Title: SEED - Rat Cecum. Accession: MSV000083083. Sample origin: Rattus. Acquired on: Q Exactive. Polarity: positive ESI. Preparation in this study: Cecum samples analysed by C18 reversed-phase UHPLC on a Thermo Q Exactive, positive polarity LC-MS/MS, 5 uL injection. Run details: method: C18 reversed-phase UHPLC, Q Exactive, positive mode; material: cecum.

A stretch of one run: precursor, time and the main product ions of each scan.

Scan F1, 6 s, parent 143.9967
mz:78.997 ab:4.7
mz:84.938 ab:5.1
mz:84.960 ab:100.0
mz:97.007 ab:15.4
mz:102.948 ab:2.4
mz:102.970 ab:16.3
mz:120.023 ab:42.8
mz:121.966 ab:8.7
mz:122.019 ab:47.2

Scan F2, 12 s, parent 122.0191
mz:78.997 ab:3.5
mz:84.960 ab:5.4
mz:97.007 ab:23.5
mz:99.003 ab:2.8
mz:122.019 ab:100.0

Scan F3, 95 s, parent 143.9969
mz:78.997 ab:2.4
mz:84.960 ab:100.0
mz:97.007 ab:16.1
mz:102.013 ab:3.2
mz:102.970 ab:21.7
mz:120.024 ab:49.7
mz:120.980 ab:4.9
mz:121.966 ab:3.8
mz:122.019 ab:58.3

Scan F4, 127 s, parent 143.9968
mz:60.987 ab:2.0
mz:78.997 ab:6.3
mz:84.960 ab:100.0
mz:97.007 ab:24.2
mz:102.013 ab:3.5
mz:102.970 ab:14.8
mz:120.024 ab:66.5
mz:120.981 ab:2.0
mz:121.966 ab:12.0
mz:122.019 ab:61.4

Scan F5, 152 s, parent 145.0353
mz:62.929 ab:4.3
mz:84.960 ab:13.3
mz:97.008 ab:7.1
mz:121.966 ab:19.3
mz:122.019 ab:100.0

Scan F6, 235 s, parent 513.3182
mz:112.049 ab:6.4
mz:142.026 ab:10.7
mz:174.792 ab:6.8
mz:513.320 ab:100.0

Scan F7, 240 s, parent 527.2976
mz:58.994 ab:4.1
mz:73.919 ab:4.9
mz:141.868 ab:5.1
mz:163.962 ab:5.9
mz:317.919 ab:5.6
mz:331.081 ab:11.7
mz:385.156 ab:5.3
mz:527.297 ab:100.0

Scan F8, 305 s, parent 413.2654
mz:373.235 ab:13.6
mz:413.266 ab:100.0

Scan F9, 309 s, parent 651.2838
mz:52.000 ab:3.5
mz:62.908 ab:4.3
mz:73.077 ab:3.9
mz:108.080 ab:4.2
mz:134.900 ab:4.5
mz:172.902 ab:6.0
mz:180.102 ab:50.0
mz:205.013 ab:4.8
mz:268.177 ab:5.0
mz:277.819 ab:5.2
mz:331.105 ab:4.5
mz:333.127 ab:8.6
mz:347.106 ab:24.4
mz:359.105 ab:23.5
mz:365.115 ab:100.0
mz:366.118 ab:10.5
mz:400.934 ab:5.5
mz:610.798 ab:5.4
mz:651.276 ab:8.4

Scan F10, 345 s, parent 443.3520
mz:81.070 ab:29.1
mz:93.070 ab:23.1
mz:95.086 ab:77.8
mz:97.065 ab:68.8
mz:105.070 ab:20.4
mz:107.086 ab:47.9
mz:109.101 ab:34.3
mz:119.085 ab:53.6
mz:121.101 ab:73.3
mz:133.101 ab:43.3
mz:135.117 ab:34.9
mz:145.101 ab:29.7
mz:147.117 ab:29.6
mz:149.132 ab:34.2
mz:159.117 ab:36.1
mz:161.132 ab:27.5
mz:163.148 ab:22.8
mz:173.133 ab:28.0
mz:175.148 ab:46.0
mz:177.164 ab:100.0
mz:187.148 ab:44.5
mz:189.164 ab:57.0
mz:201.164 ab:29.7
mz:203.180 ab:20.2
mz:233.153 ab:21.1
mz:234.157 ab:21.4
mz:425.343 ab:42.0
mz:443.355 ab:79.3

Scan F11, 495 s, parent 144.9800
mz:62.929 ab:20.9
mz:103.955 ab:13.6
mz:120.965 ab:2.0
mz:121.966 ab:100.0
mz:144.983 ab:3.5

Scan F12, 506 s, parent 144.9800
mz:62.929 ab:23.3
mz:103.955 ab:13.4
mz:120.965 ab:2.3
mz:121.966 ab:100.0
mz:144.982 ab:3.6

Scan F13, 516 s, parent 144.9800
mz:62.929 ab:19.9
mz:103.955 ab:13.4
mz:121.966 ab:100.0
mz:144.982 ab:3.0

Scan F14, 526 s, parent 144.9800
mz:62.929 ab:20.9
mz:103.956 ab:13.3
mz:121.966 ab:100.0
mz:144.982 ab:3.6

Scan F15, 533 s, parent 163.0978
mz:72.937 ab:34.9
mz:90.948 ab:11.2
mz:105.033 ab:2.2
mz:112.967 ab:2.1
mz:113.964 ab:100.0
mz:121.076 ab:2.5
mz:122.071 ab:7.8
mz:123.079 ab:3.3
mz:131.974 ab:35.3
mz:133.953 ab:2.3
mz:140.972 ab:2.4
mz:146.071 ab:2.0
mz:163.098 ab:94.5

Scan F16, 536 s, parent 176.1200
mz:134.071 ab:13.0
mz:135.045 ab:8.5
mz:135.066 ab:8.7
mz:135.092 ab:11.4
mz:135.927 ab:6.9
mz:149.070 ab:7.2
mz:153.937 ab:12.0
mz:176.118 ab:100.0

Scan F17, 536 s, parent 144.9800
mz:62.929 ab:19.4
mz:103.956 ab:12.2
mz:120.965 ab:2.7
mz:121.966 ab:100.0
mz:144.982 ab:4.0

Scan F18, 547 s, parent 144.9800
mz:62.929 ab:18.2
mz:103.956 ab:14.4
mz:120.965 ab:3.0
mz:121.966 ab:100.0
mz:144.982 ab:3.3

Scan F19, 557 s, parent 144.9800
mz:62.929 ab:22.5
mz:103.955 ab:14.6
mz:120.965 ab:2.4
mz:121.966 ab:100.0
mz:144.982 ab:4.0

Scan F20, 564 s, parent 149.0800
mz:68.050 ab:8.6
mz:108.056 ab:5.6
mz:109.076 ab:5.2
mz:121.029 ab:4.7
mz:149.082 ab:100.0

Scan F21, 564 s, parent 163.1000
mz:72.938 ab:8.3
mz:82.029 ab:10.8
mz:113.964 ab:50.2
mz:122.072 ab:6.3
mz:131.975 ab:10.8
mz:157.815 ab:6.1
mz:163.098 ab:100.0

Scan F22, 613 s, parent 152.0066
mz:70.958 ab:9.6
mz:88.004 ab:100.0
mz:97.010 ab:43.2
mz:115.964 ab:14.5
mz:135.887 ab:11.7

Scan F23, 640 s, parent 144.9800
mz:62.929 ab:23.8
mz:103.955 ab:15.5
mz:121.966 ab:100.0
mz:144.983 ab:2.1

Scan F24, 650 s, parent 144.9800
mz:62.929 ab:21.2
mz:103.955 ab:13.0
mz:120.965 ab:2.4
mz:121.966 ab:100.0

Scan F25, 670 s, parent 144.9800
mz:62.930 ab:18.8
mz:103.955 ab:13.9
mz:121.966 ab:100.0
mz:144.982 ab:3.1

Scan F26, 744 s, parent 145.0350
mz:62.929 ab:3.3
mz:84.960 ab:11.8
mz:97.008 ab:9.0
mz:104.009 ab:3.0
mz:121.966 ab:15.4
mz:122.019 ab:100.0
mz:126.955 ab:5.3
mz:145.035 ab:3.2
